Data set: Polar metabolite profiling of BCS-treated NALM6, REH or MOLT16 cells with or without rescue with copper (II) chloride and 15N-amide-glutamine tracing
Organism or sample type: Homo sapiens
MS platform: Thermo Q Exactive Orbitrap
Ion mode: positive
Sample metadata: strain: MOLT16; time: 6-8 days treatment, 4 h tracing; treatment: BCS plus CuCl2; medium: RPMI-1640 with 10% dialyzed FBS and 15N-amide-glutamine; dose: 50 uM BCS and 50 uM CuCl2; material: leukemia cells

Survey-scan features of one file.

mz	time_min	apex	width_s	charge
171.149	0.27	2.7e6	11	-
101.071	0.42	5.6e6	6	1
112.087	0.42	4.8e6	6	1
140.082	0.42	3.5e6	6	1
97.076	0.42	2.8e6	6	-
137.082	0.42	2.4e6	6	1
73.076	0.42	2.1e6	6	-
110.071	0.42	2.0e6	6	-
126.103	0.42	2.0e6	18	-
122.072	0.42	1.8e6	6	1
154.098	0.42	1.8e6	6	-
136.087	0.42	1.8e6	6	-
179.093	0.42	1.6e6	6	1
155.093	0.42	1.6e6	6	-
111.092	0.42	1.5e6	6	-
152.082	0.42	1.3e6	6	-
138.066	0.42	1.3e6	6	-
156.077	0.42	1.3e6	6	-
113.071	0.42	1.2e6	6	-
167.093	0.42	1.2e6	6	-
117.066	0.42	1.1e6	6	-
126.066	0.42	1.1e6	6	-
170.093	0.42	1.1e6	6	-
128.082	0.42	1.1e6	6	-
149.082	0.42	1.0e6	6	-
193.109	0.42	1.0e6	6	-
169.109	0.42	1.0e6	6	-
102.066	0.42	9.9e5	6	-
115.087	0.42	9.4e5	6	-
125.071	0.42	9.3e5	6	-
130.159	0.52	2.5e6	24	-
101.071	0.91	2.1e6	8	1
85.076	1.13	5.0e6	50	-
81.045	1.13	1.0e6	23	1
790.555	1.69	1.9e6	15	1
812.541	1.69	1.8e6	15	1
836.537	1.69	1.1e6	13	1
814.555	1.69	1.1e6	13	1
840.566	1.69	1.1e6	15	1
904.587	1.72	4.9e6	12	1
838.551	1.72	1.7e6	13	1
627.531	1.72	1.7e6	15	1
84.508	1.72	1.2e6	19	-
902.390	1.74	1.9e6	12	1
762.523	1.74	1.1e6	13	1
885.363	1.74	1.0e6	13	1
776.551	1.74	9.7e5	41	1
752.551	1.77	4.6e6	41	1
724.522	1.77	4.6e6	35	1
750.534	1.77	2.6e6	34	1
778.568	1.77	1.3e6	32	1
391.283	1.79	8.3e6	20	1
836.608	1.79	2.2e6	23	1
748.520	1.79	1.6e6	26	1
772.614	1.79	1.3e6	29	1
538.521	1.79	1.2e6	18	1
766.531	1.79	1.1e6	20	1
780.583	1.79	9.7e5	50	1
760.578	1.81	5.9e7	29	1
732.551	1.81	3.3e7	28	1
768.583	1.81	1.9e7	25	1
786.595	1.81	1.7e7	26	1
782.564	1.81	1.7e7	25	1
810.596	1.81	1.4e7	25	1
718.570	1.81	1.4e7	29	1
758.563	1.81	1.2e7	26	1
808.581	1.81	1.1e7	22	1
794.600	1.81	1.0e7	23	1
788.610	1.81	9.5e6	32	1
796.616	1.81	9.4e6	26	1
746.603	1.81	7.5e6	31	1
784.578	1.81	7.4e6	25	1
768.547	1.81	5.7e6	38	1
746.567	1.81	4.2e6	32	1
766.568	1.81	3.9e6	23	1
792.585	1.81	3.7e6	23	1
806.565	1.81	3.1e6	22	1
834.598	1.81	3.0e6	20	1
706.534	1.81	2.9e6	23	1
84.509	1.81	2.7e6	16	1
744.588	1.81	2.4e6	26	1
820.618	1.81	2.3e6	23	1
832.582	1.81	2.0e6	20	1
774.594	1.81	1.7e6	31	1
822.633	1.81	1.7e6	23	1
780.547	1.81	1.6e6	22	1
81.394	1.81	1.6e6	26	-
84.620	1.81	1.3e6	25	-
818.603	1.81	1.3e6	20	1
716.555	1.81	1.3e6	23	-
772.578	1.81	1.3e6	28	1
756.547	1.81	1.1e6	22	1
830.566	1.81	9.6e5	16	1
149.023	1.84	3.9e6	35	1
384.771	1.84	1.3e6	20	2
720.549	1.84	1.0e6	20	1
149.060	1.86	1.2e7	7	-
442.036	1.86	5.0e6	17	-
703.570	1.89	7.9e6	34	1
730.535	1.89	2.0e6	26	1
721.589	1.89	1.5e6	34	-
680.517	1.89	1.5e6	20	1
701.554	1.89	1.4e6	26	1
692.554	1.89	1.0e6	31	-
744.551	1.89	9.9e5	32	-
393.285	1.91	9.1e6	20	1
376.258	1.91	4.6e6	20	1
474.009	1.91	2.2e6	23	1
434.311	1.91	1.6e6	22	1
343.152	1.91	1.4e6	26	1
530.289	1.91	1.0e6	20	1
184.074	1.91	9.6e5	29	-
311.184	1.93	3.9e6	15	1
239.127	1.93	2.4e6	19	1
315.122	1.96	5.4e6	25	1
332.148	1.96	4.8e6	25	1
360.179	1.96	1.5e6	26	1
149.060	1.98	1.8e7	13	1
163.076	1.98	4.6e6	29	1
524.372	2.03	2.0e6	23	1
470.068	2.03	1.2e6	28	-
496.340	2.08	1.6e6	22	1
335.105	2.10	3.9e6	16	1
160.043	2.10	2.9e6	25	1
176.071	2.10	1.5e6	23	1
226.180	2.18	4.8e6	22	1
244.190	2.18	2.8e6	23	1
380.036	2.18	9.8e5	16	1
348.063	2.25	4.6e6	23	1
459.067	2.25	2.3e6	16	1
85.076	2.35	4.7e6	53	1
81.045	2.35	1.0e6	23	-
238.082	2.42	9.6e6	10	1
192.160	2.42	3.4e6	10	1
239.148	2.42	2.1e6	10	1
137.071	2.45	3.4e6	41	1
325.102	2.45	2.1e6	12	1
336.064	2.45	1.1e6	7	-
239.066	2.47	1.7e8	9	1
195.077	2.47	1.2e7	9	1
149.071	2.47	8.4e6	26	1
133.076	2.47	3.4e6	10	1
177.066	2.47	1.7e6	9	-
84.509	2.47	1.4e6	44	-
446.992	2.47	1.3e6	7	-
240.063	2.47	1.1e6	10	-
195.123	2.50	3.6e6	19	-
121.076	2.52	2.4e6	25	-
167.082	2.59	4.1e7	13	1
470.068	2.59	2.7e6	10	1
169.097	2.59	2.5e6	26	1
355.112	2.59	1.0e6	38	1
521.084	2.67	1.2e7	28	1
294.053	2.67	1.2e6	22	1
323.086	2.72	2.5e6	27	1
170.045	2.76	1.7e6	24	1
351.081	2.76	1.7e6	25	-
366.074	2.79	1.9e6	28	1
188.056	2.79	1.0e6	24	-
227.066	2.84	1.5e6	22	1
212.056	2.84	1.3e6	22	-
144.982	2.86	3.5e6	28	1
155.082	2.91	6.8e6	7	1
102.055	2.94	2.9e6	12	-
256.092	2.94	2.1e6	18	1
183.077	2.94	1.9e6	9	1
417.020	2.96	9.6e5	25	1
123.055	2.99	2.8e6	13	1
166.098	3.03	3.4e6	46	1
192.087	3.13	4.9e6	15	1
313.102	3.16	3.6e6	24	1
140.082	3.18	3.4e6	6	-
137.082	3.18	3.2e6	6	-
136.087	3.18	2.5e6	6	-
112.087	3.18	2.4e6	6	-
151.098	3.18	2.0e6	6	-
154.098	3.18	1.9e6	6	-
122.071	3.18	1.7e6	6	-
179.093	3.18	1.6e6	6	-
163.098	3.18	1.4e6	6	-
155.093	3.18	1.3e6	6	-
193.109	3.18	1.3e6	6	-
152.082	3.18	1.2e6	6	-
167.093	3.18	1.2e6	6	-
126.066	3.18	1.2e6	6	-
170.093	3.18	1.2e6	6	-
138.066	3.18	1.2e6	6	-
149.082	3.18	1.2e6	6	-
156.077	3.18	1.1e6	6	-
123.067	3.18	1.1e6	6	-
181.109	3.18	1.0e6	6	-
169.109	3.18	1.0e6	6	-
194.104	3.18	9.9e5	7	-
110.071	3.18	9.6e5	6	-
208.119	3.18	9.3e5	6	-
175.098	3.18	9.2e5	6	-
185.092	3.40	2.8e7	22	1
477.950	3.43	6.1e6	58	1
290.086	3.45	5.5e6	20	1
482.905	3.45	9.3e5	34	1
170.081	3.48	2.0e6	16	1
667.009	3.52	1.0e6	22	1
873.917	3.55	2.7e6	23	1
95.060	3.55	2.6e6	16	1
113.071	3.57	2.2e7	19	1
878.873	3.57	2.9e6	19	1
466.906	3.60	3.4e6	25	1
131.034	3.60	1.4e6	16	1
279.058	3.60	1.1e6	17	1
450.932	3.67	1.0e7	25	1
168.066	3.67	1.5e6	17	1
846.898	3.69	9.4e5	16	1
343.112	3.77	7.8e6	36	1
213.087	3.84	2.4e6	56	-
410.939	3.86	2.1e6	64	-
335.105	3.86	1.9e6	41	1
172.061	3.91	3.0e6	23	1
215.102	3.91	1.9e6	62	-
230.066	3.91	1.4e6	20	1
171.077	3.98	1.1e6	39	-
180.087	4.01	1.1e7	39	1
301.102	4.01	2.2e6	43	-
445.977	4.15	1.1e8	67	1
257.076	4.15	6.0e7	55	1
841.943	4.15	1.5e6	45	1
136.062	4.18	8.4e6	19	1
162.076	4.18	1.0e6	43	-
143.082	4.20	7.7e6	22	1
140.082	4.25	1.7e6	6	-
137.082	4.25	1.5e6	6	-
151.098	4.25	1.3e6	6	-
136.087	4.25	1.1e6	6	-
154.098	4.25	1.0e6	6	-
125.071	4.27	1.2e6	51	1
144.982	4.42	1.5e6	72	-
117.085	4.44	3.3e6	9	1
284.069	4.56	4.7e6	78	1
140.082	4.56	1.5e6	6	-
481.048	4.56	1.3e6	6	1
122.071	4.56	1.0e6	9	-
151.098	4.56	1.0e6	9	-
289.054	4.59	1.0e7	25	1
101.071	4.59	1.3e6	9	-
137.082	4.59	1.2e6	9	-
148.061	4.66	4.1e6	14	-
98.071	4.73	3.9e6	16	1
125.090	4.73	2.5e6	6	-
176.114	4.78	1.9e7	10	-
129.105	4.78	1.2e7	10	-
148.061	4.78	5.0e6	7	-
112.087	4.83	2.0e6	10	-
73.076	4.83	1.0e6	9	-
176.114	4.88	2.3e7	16	-
166.086	4.88	1.8e7	23	1
129.105	4.88	1.5e7	12	-
120.081	4.88	8.4e6	23	1
128.101	4.88	1.2e6	22	-
175.110	4.90	1.9e6	25	-
120.066	4.92	1.6e6	38	-
89.997	4.95	1.5e6	39	-
201.087	4.97	1.1e6	45	-
220.118	5.02	4.2e6	77	-
140.082	5.02	2.5e6	6	-
137.082	5.02	2.0e6	6	-
112.087	5.02	2.0e6	6	-
101.071	5.02	1.9e6	6	-
154.098	5.02	1.8e6	6	-
151.098	5.02	1.6e6	6	-
136.087	5.02	1.5e6	4	-
157.061	5.02	1.5e6	49	-
97.076	5.02	1.4e6	6	-
155.093	5.02	1.2e6	6	-
186.076	5.02	1.2e6	26	-
179.093	5.02	1.1e6	6	-
193.109	5.02	1.0e6	9	-
163.098	5.02	1.0e6	6	-
165.114	5.02	9.8e5	6	-
181.109	5.02	9.8e5	9	-
152.082	5.02	9.8e5	6	-
122.071	5.02	9.7e5	6	-
127.087	5.02	9.6e5	7	-
309.064	5.02	9.6e5	7	-
168.113	5.02	9.5e5	7	-
138.103	5.02	9.5e5	6	-
148.061	5.04	6.2e6	17	-
101.071	5.12	2.2e6	6	-
73.076	5.12	1.6e6	10	-
97.076	5.12	1.6e6	6	-
83.060	5.12	1.1e6	103	-
202.071	5.17	1.7e6	26	1
255.043	5.19	1.5e7	10	1
241.064	5.19	1.8e6	10	1
173.092	5.24	1.0e7	22	1
88.076	5.24	1.3e6	23	1
413.993	5.26	2.2e6	32	-
111.055	5.31	1.6e6	14	-
129.066	5.31	1.5e6	19	-
413.982	5.38	1.6e6	67	-
101.071	5.38	1.1e6	6	-
256.046	5.38	1.1e6	9	-
367.004	5.38	1.1e6	23	1
139.119	5.41	9.0e6	20	-
148.061	5.48	3.0e6	12	-
417.003	5.48	2.3e6	84	1
89.997	5.48	1.4e6	6	-
192.087	5.50	6.6e6	38	1
255.043	5.55	9.6e6	9	-
241.064	5.55	1.4e6	7	-
144.982	5.60	1.9e6	20	1
414.004	5.62	1.8e8	84	1
809.974	5.62	3.6e7	84	1
378.967	5.62	2.4e6	85	-
89.997	5.62	1.6e6	14	-
255.043	5.70	2.3e7	6	1
241.027	5.70	2.3e6	10	1
241.064	5.70	2.2e6	6	1
112.087	5.70	1.5e6	14	-
271.038	5.70	1.2e6	14	-
140.082	5.70	1.2e6	22	-
137.082	5.70	1.1e6	6	-
309.064	5.70	1.1e6	16	-
294.054	5.70	9.9e5	7	-
122.071	5.70	9.5e5	6	-
144.982	5.72	2.0e6	28	-
127.062	5.72	1.3e6	22	-
158.045	5.72	9.6e5	23	-
415.097	5.74	1.0e7	13	1
353.115	5.74	1.1e6	14	1
301.048	5.77	3.5e6	22	1
438.059	5.77	1.1e6	68	1
139.119	5.79	1.4e7	13	1
284.069	5.84	5.1e6	25	1
86.096	5.87	1.0e7	13	-
263.075	5.89	2.0e6	38	1
132.102	5.91	4.0e7	23	1
139.119	5.91	1.7e7	16	-
92.110	5.91	4.0e6	23	-
364.988	5.91	2.2e6	74	1
168.012	5.91	1.5e6	107	-
319.019	5.91	1.0e6	149	-
351.009	5.91	1.0e6	55	-
124.087	5.94	2.9e7	26	1
86.096	5.94	1.0e7	12	1
98.071	5.94	4.1e6	25	1
231.097	5.94	1.1e6	49	1
85.076	5.94	1.0e6	13	-
150.058	6.01	2.1e6	6	-
337.030	6.03	2.7e6	151	-
253.081	6.03	9.6e5	23	1
156.072	6.16	1.4e7	9	-
102.055	6.20	1.1e7	12	-
188.071	6.23	4.0e6	22	1
203.103	6.25	4.0e6	23	1
160.061	6.25	1.0e6	36	-
156.072	6.28	2.0e7	9	-
150.059	6.28	1.3e7	15	1
158.068	6.28	9.2e5	22	-
138.049	6.30	6.8e6	22	-
133.032	6.30	5.0e6	23	1
98.071	6.30	2.2e6	9	-
192.051	6.30	1.7e6	28	1
90.055	6.30	1.7e6	31	-
141.066	6.30	1.1e6	7	-
222.097	6.40	2.5e6	29	1
102.055	6.42	1.6e7	13	1
159.077	6.50	3.1e6	20	1
214.071	6.50	1.0e6	34	-
141.066	6.52	4.0e6	20	1
98.071	6.52	2.8e6	19	-
140.082	6.52	1.1e6	6	-
418.960	6.57	5.6e6	61	1
232.081	6.59	1.4e6	37	1
814.930	6.64	4.4e6	174	1
434.934	6.64	1.0e6	50	1
118.086	7.06	4.5e6	25	-
158.154	7.06	1.9e6	21	1
124.100	7.08	3.1e6	24	-
120.066	7.13	1.8e7	35	1
191.103	7.18	2.0e6	6	-
165.051	7.18	1.5e6	27	1
112.087	7.18	1.5e6	7	-
101.071	7.18	1.4e6	6	-
140.082	7.18	9.3e5	6	-
287.086	7.21	3.2e6	16	1
171.149	7.21	2.8e6	508	-
245.076	7.23	1.9e6	12	1
273.071	7.23	1.4e6	12	1
257.076	7.26	8.8e6	13	1
139.050	7.26	4.8e6	12	1
127.050	7.26	2.0e6	12	1
282.082	7.26	1.4e6	12	-
305.097	7.26	1.3e6	12	1
358.123	7.26	1.1e6	12	1
167.082	7.26	1.0e6	23	1
157.061	7.28	1.1e7	12	1
387.102	7.28	3.9e6	12	1
70.065	7.28	2.2e6	10	1
303.081	7.28	2.0e6	10	1
433.108	7.28	1.6e6	12	1
276.070	7.28	1.4e6	12	1
